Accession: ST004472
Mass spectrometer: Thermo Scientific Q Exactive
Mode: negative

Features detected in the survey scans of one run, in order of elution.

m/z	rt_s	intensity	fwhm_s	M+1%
124.991	463	5.5e4	6	-
200.931	463	5.2e4	19	-
235.006	463	4.7e4	83	-
179.038	464	2.1e5	6	-
312.908	464	1.1e5	36	-
237.003	464	6.6e4	54	-
157.062	464	4.5e4	7	-
198.934	464	4.3e4	9	-
174.964	466	4.5e4	9	-
218.093	467	4.3e5	54	12
220.971	467	1.5e5	29	-
130.889	467	1.1e5	14	-
128.892	467	1.1e5	14	-
88.004	467	1.1e5	81	-
158.871	467	1.0e5	7	-
252.941	467	9.4e4	16	-
108.902	467	6.9e4	42	-
365.011	467	5.7e4	9	-
222.968	467	5.3e4	26	-
160.867	467	4.6e4	9	-
110.899	467	4.4e4	22	-
330.919	469	3.8e5	22	20
276.978	469	3.5e5	10	13
130.957	469	2.0e5	50	-
105.038	469	1.8e5	61	-
323.011	469	1.8e5	12	-
96.922	469	1.7e5	62	-
98.967	469	1.4e5	83	-
146.867	469	1.1e5	32	-
144.869	469	1.1e5	32	-
236.064	469	1.0e5	30	-
132.954	469	8.0e4	56	-
222.990	469	7.5e4	10	-
275.981	469	7.3e4	13	-
162.842	469	6.5e4	12	-
110.025	469	6.4e4	19	-
164.839	469	5.9e4	9	-
325.008	469	5.4e4	13	-
300.968	469	5.2e4	19	-
217.062	469	5.0e4	29	-
226.014	469	4.7e4	19	-
303.083	469	4.4e4	7	-
137.986	469	4.3e4	19	-
285.182	469	4.1e4	10	-
150.056	470	4.4e5	19	10
173.004	470	4.3e5	60	-
155.911	470	4.1e5	12	13
74.024	470	4.1e5	28	-
128.999	470	3.8e5	20	-
187.039	470	3.7e5	14	-
204.043	470	3.5e5	14	-
195.088	470	3.5e5	10	-
302.066	470	3.2e5	9	12
287.034	470	3.2e5	10	-
220.031	470	3.2e5	23	-
96.970	470	3.1e5	86	-
127.897	470	3.0e5	87	-
130.996	470	2.4e5	22	-
306.058	470	2.4e5	6	-
116.972	470	2.3e5	84	-
135.031	470	2.2e5	9	-
89.043	470	2.1e5	28	-
136.863	470	1.9e5	79	-
329.081	470	1.9e5	9	-
166.051	470	1.8e5	23	-
175.001	470	1.7e5	45	-
263.063	470	1.4e5	13	-
189.036	470	1.1e5	14	-
209.057	470	1.1e5	9	-
227.023	470	1.1e5	23	-
151.062	470	9.5e4	16	-
329.922	470	8.4e4	23	-
118.969	470	8.3e4	81	-
117.038	470	8.2e4	27	-
265.037	470	7.8e4	10	-
286.038	470	7.4e4	12	-
94.030	470	7.1e4	55	-
213.052	470	7.1e4	27	-
122.025	470	6.9e4	115	-
103.022	470	6.8e4	58	-
375.114	470	6.8e4	12	-
291.013	470	6.6e4	12	-
108.045	470	6.0e4	19	-
170.082	470	5.8e4	47	-
326.110	470	5.4e4	9	-
96.009	470	5.3e4	104	-
231.065	470	5.3e4	10	-
136.893	470	5.3e4	28	-
235.042	470	5.3e4	14	-
204.046	470	5.1e4	60	-
168.044	470	5.0e4	9	-
159.905	470	4.7e4	12	-
144.111	470	4.6e4	111	-
265.060	470	4.6e4	7	-
273.047	470	4.5e4	12	-
229.098	470	4.5e4	7	-
217.030	470	4.4e4	28	-
125.899	472	4.2e5	29	-
329.152	472	3.4e5	22	16
134.047	472	2.2e5	119	-
233.045	472	1.9e5	13	-
188.023	472	1.7e5	16	-
123.048	472	1.7e5	52	-
186.041	472	1.1e5	9	-
182.057	472	1.1e5	26	-
200.056	472	6.7e4	12	-
89.035	472	6.6e4	20	-
156.066	472	6.1e4	16	-
282.109	472	6.1e4	7	-
162.019	472	5.3e4	84	-
111.031	472	4.9e4	29	-
318.086	472	4.8e4	6	-
242.078	472	4.6e4	28	-
371.105	472	4.2e4	22	-
312.072	472	4.2e4	6	-
130.087	473	4.0e5	86	7
87.045	473	3.7e5	124	-
223.029	473	3.2e5	22	-
225.026	473	3.1e5	20	-
129.092	473	1.7e5	133	-
171.832	473	1.6e5	26	-
138.056	473	1.5e5	14	-
218.935	473	1.1e5	16	-
194.046	473	7.6e4	14	-
159.025	473	7.5e4	42	-
135.048	473	7.4e4	29	-
173.093	473	7.3e4	16	-
97.965	473	7.1e4	36	-
145.040	473	5.6e4	104	-
213.017	473	5.4e4	23	-
120.045	473	5.2e4	25	-
280.987	473	5.2e4	30	-
314.905	473	4.7e4	36	-
144.012	473	4.6e4	17	-
153.059	473	4.4e4	25	-
167.836	475	4.5e5	28	-
207.047	475	2.6e5	58	-
121.032	475	2.3e5	25	-
152.035	475	8.0e4	147	-
160.040	475	4.6e4	36	-
146.025	476	2.6e5	114	-
134.036	476	1.4e5	51	-
152.883	476	1.2e5	60	-
171.830	476	8.8e4	28	-
122.061	476	8.0e4	13	-
213.186	476	7.5e4	149	-
186.958	476	6.5e4	14	-
100.022	476	5.5e4	16	-
223.038	476	4.8e4	20	-
115.076	477	3.1e5	224	-
186.103	477	3.1e5	115	-
98.025	477	2.0e5	117	-
261.067	477	1.5e5	30	-
143.071	477	1.2e5	83	-
282.984	477	6.8e4	25	-
231.062	477	6.1e4	10	-
188.955	477	5.8e4	26	-
246.913	477	5.3e4	30	-
319.056	477	5.3e4	25	-
248.973	477	5.0e4	114	-
317.059	477	4.4e4	22	-
150.886	479	1.3e5	57	-
139.984	479	1.3e5	7	-
219.175	479	1.0e5	101	-
118.030	479	9.7e4	112	-
154.881	479	4.3e4	52	-
169.834	480	4.1e5	25	-
86.025	480	2.0e5	114	-
219.141	482	1.1e5	23	-
173.829	482	7.2e4	23	-
250.048	482	6.9e4	31	-
165.050	482	4.7e4	45	-
185.022	482	4.5e4	12	-
85.999	483	1.4e5	87	-
183.069	483	7.1e4	57	-
235.072	485	4.5e5	10	11
210.931	485	2.5e5	54	-
165.019	485	8.0e4	84	-
156.018	485	7.3e4	48	-
209.934	485	7.1e4	58	-
96.977	485	6.7e4	70	-
190.039	485	5.7e4	38	-
293.028	485	5.2e4	44	-
253.033	485	4.8e4	42	-
245.060	488	3.0e5	9	-
250.981	488	2.5e5	45	-
268.801	488	6.0e4	57	-
245.053	488	5.9e4	39	-
210.842	488	5.6e4	51	-
252.045	488	5.1e4	29	-
310.973	488	5.0e4	39	-
252.978	489	1.0e5	47	-
156.998	489	8.7e4	118	-
311.104	489	6.3e4	16	-
411.107	490	3.2e5	9	17
435.152	490	2.5e5	7	20
375.131	490	2.1e5	7	15
255.089	490	2.0e5	10	14
193.013	490	1.5e5	10	-
114.031	490	9.6e4	9	-
156.005	490	6.1e4	111	-
95.980	492	9.5e4	80	-
359.151	492	5.0e4	13	-
195.010	492	4.8e4	9	-
79.939	493	8.7e4	10	-
140.964	493	4.6e4	12	-
270.798	495	4.4e4	58	-
156.001	496	1.3e5	105	-
112.015	498	6.6e4	84	-
281.108	499	9.2e4	16	-
141.070	499	5.5e4	38	-
218.053	499	4.7e4	26	-
597.183	499	4.4e4	16	-
232.979	499	4.3e4	77	-
187.087	501	4.8e4	9	-
244.109	504	1.9e5	9	14
163.082	504	1.2e5	32	-
199.059	504	5.2e4	29	-
286.912	505	6.7e4	52	-
176.983	505	4.7e4	68	-
171.066	505	4.4e4	94	-
232.924	505	4.3e4	48	-
235.953	507	2.1e5	67	-
183.092	507	5.3e4	13	-
155.027	508	9.4e4	119	-
196.994	511	1.0e5	77	-
174.036	513	1.7e5	22	-
176.033	514	4.6e4	23	-
187.107	514	4.4e4	108	-
106.041	515	3.9e5	111	-
134.844	515	4.5e4	51	-
130.051	517	5.2e4	13	-
127.001	518	8.3e4	46	-
193.911	518	5.8e4	86	-
172.088	518	4.5e4	20	-
132.900	520	1.9e5	87	-
187.042	520	1.2e5	14	-
89.051	521	2.5e5	9	-
88.997	521	2.4e5	20	-
259.113	521	1.5e5	16	13
226.801	521	5.7e4	60	-
135.895	523	3.8e5	91	6
176.002	523	1.9e5	16	-
103.006	523	1.8e5	7	-
313.098	523	1.1e5	12	-
235.068	523	4.5e4	13	-
224.803	524	1.1e5	66	-
171.027	524	5.1e4	23	-
229.072	526	5.7e4	10	-
177.905	526	5.1e4	81	-
153.103	527	2.9e5	10	-
201.057	527	1.9e5	12	-
190.026	527	8.8e4	107	-
185.043	528	2.0e5	12	-
336.135	528	1.8e5	14	18
189.042	528	6.1e4	36	-
200.061	528	4.9e4	10	-
236.953	530	1.0e5	61	-
71.013	530	9.0e4	115	-
74.962	530	4.8e4	67	-
195.906	530	4.3e4	58	-
103.073	531	3.8e5	13	-
141.070	533	6.5e4	32	-
180.041	534	6.1e4	76	-
78.986	534	4.4e4	12	-
180.926	534	4.4e4	35	-
249.052	536	6.9e4	12	-
99.006	537	1.6e5	77	-
84.045	537	6.2e4	17	-
198.892	537	4.7e4	42	-
156.965	537	4.5e4	45	-
128.035	539	3.0e5	17	-
140.963	539	6.9e4	33	-
181.009	539	6.6e4	41	-
117.056	540	8.9e4	20	-
123.989	540	8.0e4	39	-
155.874	542	5.7e4	60	-
223.020	542	4.2e4	32	-
235.072	543	1.5e5	20	-
278.000	544	9.4e4	71	-
72.009	544	7.6e4	84	-
307.068	544	4.6e4	10	-
283.023	546	6.8e4	9	-
159.092	546	6.7e4	11	-
285.086	547	3.9e5	11	12
204.079	547	1.9e5	11	-
225.064	547	1.8e5	13	-
299.070	547	1.3e5	13	-
398.123	547	8.3e4	14	-
164.047	547	7.5e4	6	-
164.035	547	6.3e4	14	-
159.066	547	5.0e4	94	-
252.941	547	4.4e4	17	-
90.010	547	4.3e4	84	-
239.059	549	3.2e5	11	12
194.906	549	2.8e5	66	-
429.154	549	2.6e5	11	22
151.026	549	2.5e5	23	-
407.172	549	2.4e5	10	24
142.066	549	2.2e5	13	-
288.060	549	1.6e5	13	-
487.113	549	1.6e5	10	-
319.000	549	1.3e5	17	-
218.006	549	8.0e4	39	-
220.971	549	7.1e4	8	-
137.035	549	6.9e4	40	-
425.123	549	6.9e4	13	-
131.071	549	6.2e4	119	-
277.015	549	5.9e4	15	-
378.955	549	5.3e4	13	-
331.150	549	5.1e4	20	-
489.110	549	5.0e4	7	-
327.086	549	5.0e4	11	-
545.071	549	4.6e4	10	-
121.072	549	4.4e4	73	-
390.143	550	4.4e5	11	21
232.069	550	3.1e5	76	-
199.170	550	2.7e5	156	-
72.009	550	1.8e5	6	-
89.051	550	1.6e5	14	-
320.997	550	1.3e5	11	-
262.048	550	9.8e4	17	-
99.926	550	9.5e4	23	-
250.145	550	6.6e4	27	-
258.921	550	6.3e4	17	-
166.014	550	5.9e4	114	-
185.082	550	5.0e4	117	-
616.215	550	4.2e4	7	-
118.066	551	2.8e5	17	-
121.944	551	2.3e5	206	-
340.033	551	1.8e5	20	-
115.921	551	1.7e5	13	-
330.919	551	1.5e5	13	-
312.908	551	1.4e5	15	-
202.045	551	1.4e5	15	-
314.905	551	7.7e4	13	-
136.893	551	6.6e4	23	-
163.063	551	6.3e4	6	-
327.181	551	6.2e4	17	-
141.069	551	5.5e4	13	-
155.071	551	5.2e4	24	-
577.204	551	5.1e4	13	-
376.958	551	4.6e4	11	-
311.912	551	4.6e4	10	-
123.946	551	4.6e4	25	-
124.905	551	4.4e4	18	-
130.066	551	4.4e4	13	-
119.050	553	4.0e5	17	-
200.048	553	3.9e5	14	-
302.106	553	2.8e5	15	-
356.171	553	1.7e5	17	-
445.091	553	1.6e5	13	23
334.152	553	1.4e5	13	-
146.061	553	1.4e5	22	-
227.201	553	1.3e5	180	-
306.083	553	1.2e5	30	-
448.102	553	1.1e5	17	-
158.061	553	1.1e5	34	-
221.154	553	1.0e5	23	-
248.054	553	9.9e4	23	-
117.929	553	9.7e4	55	-
338.037	553	9.0e4	15	-
100.933	553	7.2e4	8	-
168.041	553	7.0e4	100	-
332.916	553	6.6e4	13	-
309.171	553	6.5e4	14	-
284.096	553	6.3e4	21	-
411.141	553	6.2e4	14	-
450.085	553	5.9e4	7	-
261.059	553	5.3e4	14	-
171.020	553	5.3e4	14	-
196.073	553	5.1e4	97	-
148.970	553	4.9e4	18	-
180.066	553	4.6e4	53	-
101.039	553	4.4e4	7	-
160.935	553	4.3e4	17	-
204.064	554	2.7e5	24	15
95.025	554	2.3e5	80	-
249.049	554	1.9e5	17	-
72.009	554	1.8e5	13	-
322.061	554	1.7e5	27	19
198.954	554	9.6e4	18	-
348.139	554	8.8e4	13	-
214.833	554	8.2e4	20	-
221.104	554	7.5e4	119	-
538.193	554	7.1e4	13	-
367.106	554	6.8e4	14	-
284.267	554	6.1e4	24	-
123.858	554	4.6e4	24	-
167.034	554	4.2e4	24	-
153.868	554	4.2e4	21	-
171.139	556	3.6e5	320	-
109.041	556	3.3e5	88	-
175.001	556	7.2e4	14	-
378.214	556	6.9e4	14	-
192.030	556	6.2e4	25	-
433.135	556	5.8e4	14	-
117.034	556	5.7e4	11	-
427.118	556	4.9e4	24	-
223.798	556	4.8e4	14	-
